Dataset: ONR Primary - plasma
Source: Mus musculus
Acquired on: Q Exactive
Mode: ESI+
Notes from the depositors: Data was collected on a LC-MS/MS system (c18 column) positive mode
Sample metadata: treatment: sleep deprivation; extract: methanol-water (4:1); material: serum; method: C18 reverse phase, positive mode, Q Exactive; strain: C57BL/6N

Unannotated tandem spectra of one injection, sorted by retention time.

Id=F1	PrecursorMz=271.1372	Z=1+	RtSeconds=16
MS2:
[80.9480,0.130];[82.9450,0.043];[96.9218,0.068];[135.0027,1.000];[136.0061,0.034]
[140.0681,0.364];[212.9747,0.032];[214.0061,0.282]

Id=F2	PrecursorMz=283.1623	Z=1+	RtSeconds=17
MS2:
[80.9480,0.073];[140.0681,0.577];[150.0773,0.112];[164.9185,0.064];[164.9306,0.035]
[166.0838,1.000];[283.1621,0.115]

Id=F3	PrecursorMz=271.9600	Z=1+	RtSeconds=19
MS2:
[62.9821,0.055];[80.9480,1.000];[82.9450,0.404];[123.0665,0.071];[140.0682,0.065]
[212.9751,0.099];[212.9997,0.177];[214.0063,0.433];[214.9901,0.035];[234.9814,0.267]
[235.9848,0.032];[255.1095,0.041]

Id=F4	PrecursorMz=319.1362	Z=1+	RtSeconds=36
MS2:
[86.0965,0.394];[87.0998,0.038];[115.0366,0.091];[183.1127,0.067];[201.1237,0.091]
[205.0821,0.066];[227.0890,1.000];[229.1178,0.089];[319.1360,0.745]

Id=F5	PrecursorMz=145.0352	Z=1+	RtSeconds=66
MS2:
[62.9294,0.125];[84.9598,0.661];[97.0076,0.069];[102.9702,0.076];[103.9555,0.062]
[104.0087,0.039];[118.0650,0.059];[121.9661,0.571];[122.0192,1.000];[125.9862,0.046]
[136.0349,0.046];[145.0352,0.161]

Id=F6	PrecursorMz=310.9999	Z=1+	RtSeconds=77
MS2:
[56.9654,0.072];[57.0296,0.041];[148.9373,0.049];[151.8303,0.045];[166.1977,0.050]
[178.0177,0.253];[180.0331,0.261];[196.0282,0.109];[198.0442,0.069];[206.0128,0.289]
[224.0228,0.865];[238.0388,0.056];[242.0338,0.103];[247.0387,0.076];[269.2054,0.046]
[269.9748,0.062];[275.0640,0.046];[287.9843,1.000];[305.9961,0.224];[310.9996,0.190]

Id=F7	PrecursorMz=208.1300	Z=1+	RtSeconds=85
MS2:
[84.9598,1.000];[102.9702,0.119];[125.9862,0.289];[143.9967,0.320];[149.0598,0.050]
[167.0128,0.082];[174.9848,0.035];[184.9692,0.118];[208.1328,0.078]

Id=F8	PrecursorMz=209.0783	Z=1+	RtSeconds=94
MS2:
[84.9597,1.000];[102.9705,0.104];[125.9862,0.238];[143.9967,0.216];[149.0598,0.159]
[150.0914,0.136];[162.0549,0.215];[167.0128,0.034];[178.0862,0.213];[184.9693,0.048]
[186.9654,0.096];[209.0784,0.274]

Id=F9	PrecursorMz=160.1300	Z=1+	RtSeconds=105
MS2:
[56.9427,0.189];[57.0339,0.037];[72.0809,0.034];[72.9374,0.759];[88.9321,0.064]
[89.9399,0.042];[90.9477,0.360];[99.9480,0.045];[100.1120,0.076];[106.9427,0.050]
[107.9503,0.043];[108.9583,0.043];[113.9636,1.000];[118.9425,0.033];[125.9607,0.036]
[127.9791,0.031];[130.9664,0.085];[131.9742,0.286];[137.9871,0.034];[141.9586,0.096]
[148.9770,0.105];[154.9901,0.148]

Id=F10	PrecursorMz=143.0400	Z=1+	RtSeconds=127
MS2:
[56.9652,0.034];[60.9581,0.056];[60.9868,0.031];[70.0129,0.047];[78.9971,0.059]
[79.0180,0.132];[84.9598,1.000];[88.0232,0.044];[97.0076,0.158];[102.0131,0.091]
[102.9702,0.127];[120.0235,0.854];[125.9862,0.068];[134.0390,0.040];[143.0399,0.125]

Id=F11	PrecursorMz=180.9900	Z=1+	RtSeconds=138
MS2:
[56.9653,1.000];[70.9420,0.068];[97.9913,0.555];[98.9753,0.091];[111.9683,0.130]
[113.9636,0.032];[116.0018,0.170];[116.9723,0.157];[116.9853,0.070];[134.9965,0.041]
[139.0175,0.056];[139.9815,0.047];[139.9880,0.075];[140.0681,0.202];[140.9511,0.033]
[148.9615,0.036]

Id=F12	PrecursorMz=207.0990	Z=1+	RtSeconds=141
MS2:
[58.0656,0.034];[84.9597,1.000];[102.9702,0.106];[125.9861,0.267];[143.9966,0.272]
[167.0129,0.071];[184.9693,0.052];[207.0989,0.186]

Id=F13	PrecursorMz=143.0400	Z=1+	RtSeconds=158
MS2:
[56.9652,0.062];[60.9581,0.100];[60.9869,0.035];[70.0128,0.160];[78.9971,0.062]
[79.0180,0.443];[84.9597,0.762];[88.0231,0.134];[97.0075,0.182];[102.0129,0.105]
[102.0338,0.035];[102.9701,0.097];[120.0235,1.000];[125.9862,0.053];[134.0391,0.042]
[143.0398,0.146]

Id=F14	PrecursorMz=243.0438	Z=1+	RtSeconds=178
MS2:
[56.9651,0.086];[105.0335,0.156];[160.9903,0.046];[179.0013,0.294];[197.0119,1.000]
[202.0170,0.053];[211.0272,0.041];[215.0229,0.209];[220.0284,0.220];[220.9921,0.113]
[243.0442,0.051]

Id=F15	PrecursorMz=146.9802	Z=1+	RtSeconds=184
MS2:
[64.9276,0.235];[97.0076,0.051];[105.9538,0.105];[118.0649,0.035];[122.0192,0.058]
[123.0228,0.046];[123.9643,1.000];[124.0149,0.164];[128.9507,0.037];[137.9800,0.034]
[146.9802,0.215]

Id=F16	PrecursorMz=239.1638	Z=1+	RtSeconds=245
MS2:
[55.0547,0.164];[67.0545,0.256];[69.0702,0.242];[81.0700,0.237];[83.0856,0.181]
[89.0597,0.196];[91.0543,0.176];[93.0698,0.317];[95.0855,0.512];[97.0647,0.161]
[105.0697,0.143];[109.1012,0.297];[119.0854,0.535];[121.1011,0.251];[123.0805,0.204]
[133.1011,0.249];[137.0957,0.238];[175.1479,0.478];[185.1327,0.172];[193.1586,0.141]
[221.1533,0.150];[239.1617,1.000]

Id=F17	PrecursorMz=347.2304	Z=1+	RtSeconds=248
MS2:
[66.9511,0.037];[115.0386,0.046];[183.8642,0.042];[190.0873,0.048];[272.7562,0.049]
[302.0810,0.205];[325.0970,0.201];[347.2309,1.000]

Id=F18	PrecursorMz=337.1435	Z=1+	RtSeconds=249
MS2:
[109.1012,0.034];[237.0791,0.057];[255.0901,0.312];[273.1004,1.000];[274.1045,0.083]
[291.1108,0.677];[296.1163,0.275];[314.1284,0.133]

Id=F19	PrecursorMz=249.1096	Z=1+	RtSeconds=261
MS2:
[56.9651,0.043];[81.0700,0.039];[84.9598,0.206];[93.0698,0.038];[95.0858,0.038]
[119.0850,0.027];[121.1011,0.033];[124.0873,0.037];[125.9861,0.054];[133.1015,0.033]
[143.9967,0.102];[185.0483,0.039];[207.1357,0.889];[208.1389,0.178];[226.9211,0.034]
[249.1098,1.000]

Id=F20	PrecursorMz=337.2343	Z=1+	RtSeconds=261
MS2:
[52.0133,0.022];[60.0124,0.018];[84.9600,0.034];[98.0537,0.020];[116.9911,0.019]
[125.0443,0.023];[232.9288,0.027];[249.1085,0.025];[288.1950,0.030];[304.1923,0.024]
[318.2422,0.029];[320.2213,0.185];[337.2349,1.000]

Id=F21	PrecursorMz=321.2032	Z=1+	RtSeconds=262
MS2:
[140.9079,0.021];[158.1612,0.021];[181.8574,0.022];[257.0707,0.036];[257.1057,0.185]
[272.2016,0.086];[275.0783,0.028];[288.1956,0.026];[304.2264,0.487];[321.2033,1.000]

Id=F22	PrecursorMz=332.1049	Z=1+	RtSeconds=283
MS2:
[106.0864,0.063];[120.9659,0.094];[140.0138,0.640];[177.0285,1.000];[223.9422,0.060]
[258.8639,0.086];[269.1041,0.080];[308.8996,0.137];[326.2685,0.065];[332.1060,0.114]

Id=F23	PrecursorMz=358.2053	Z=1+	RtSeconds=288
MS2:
[81.0340,0.031];[317.1783,0.816];[335.1889,1.000];[336.1940,0.041];[353.2004,0.038]
[358.2038,0.362]

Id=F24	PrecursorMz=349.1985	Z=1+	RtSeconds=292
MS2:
[56.9653,0.022];[74.8909,0.021];[81.0701,0.031];[90.9116,0.021];[103.0363,0.024]
[104.0514,0.021];[141.9613,0.021];[167.0698,0.029];[267.0938,0.025];[285.0999,0.148]
[308.1183,0.025];[316.2231,0.033];[332.2581,0.046];[349.1987,1.000]

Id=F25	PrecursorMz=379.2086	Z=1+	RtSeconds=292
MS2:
[128.1447,0.030];[138.0219,0.148];[139.8226,0.031];[162.1121,0.032];[233.8644,0.035]
[297.0744,0.042];[315.1092,0.046];[379.2085,1.000]

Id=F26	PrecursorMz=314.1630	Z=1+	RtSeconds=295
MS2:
[56.9654,0.031];[81.0699,0.037];[83.0857,0.034];[84.9597,1.000];[95.0855,0.047]
[97.1012,0.088];[102.9703,0.089];[164.0703,0.142];[255.1272,0.036];[273.0877,0.043]
[273.1366,0.573];[291.1478,0.511];[296.1523,0.036];[314.1648,0.245]

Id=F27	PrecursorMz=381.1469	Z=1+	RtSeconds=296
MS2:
[80.9480,0.065];[142.0260,0.148];[187.9939,0.093];[193.8810,0.082];[243.0671,0.123]
[271.0150,0.077];[281.0832,0.304];[284.7605,0.087];[299.0943,0.435];[317.1043,1.000]
[323.2439,0.076];[340.1209,0.321];[376.1496,0.078]

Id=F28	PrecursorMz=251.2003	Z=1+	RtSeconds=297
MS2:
[67.0545,0.216];[71.0858,0.139];[81.0700,0.409];[85.0650,0.162];[93.0698,0.256]
[95.0855,0.448];[97.0647,0.206];[107.0854,0.196];[109.1011,0.346];[119.0854,0.222]
[121.1011,0.217];[133.1006,0.182];[135.1168,0.221];[137.0961,0.359];[155.1068,0.289]
[173.1335,0.155];[175.1478,0.239];[191.1421,0.210];[215.1796,0.216];[219.1490,0.137]
[233.1897,0.445];[251.1982,1.000]

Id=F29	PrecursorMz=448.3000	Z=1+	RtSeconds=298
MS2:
[58.0658,0.024];[93.8638,0.025];[108.8970,0.025];[128.8928,0.026];[162.1288,0.032]
[180.9599,0.026];[229.8421,0.032];[271.2066,0.042];[274.2520,0.039];[300.3621,0.029]
[302.2472,0.603];[303.2504,0.041];[337.0212,0.033];[370.1914,0.052];[374.3763,0.030]
[448.3053,1.000]

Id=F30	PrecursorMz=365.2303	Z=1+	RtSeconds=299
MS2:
[64.0188,0.045];[69.0450,0.084];[69.0691,0.034];[126.0526,0.053];[140.9254,0.041]
[148.1536,0.042];[149.0234,0.076];[150.0256,0.050];[199.8269,0.037];[206.9285,0.055]
[240.2313,0.052];[298.9820,0.049];[347.1818,0.048];[365.2305,1.000]
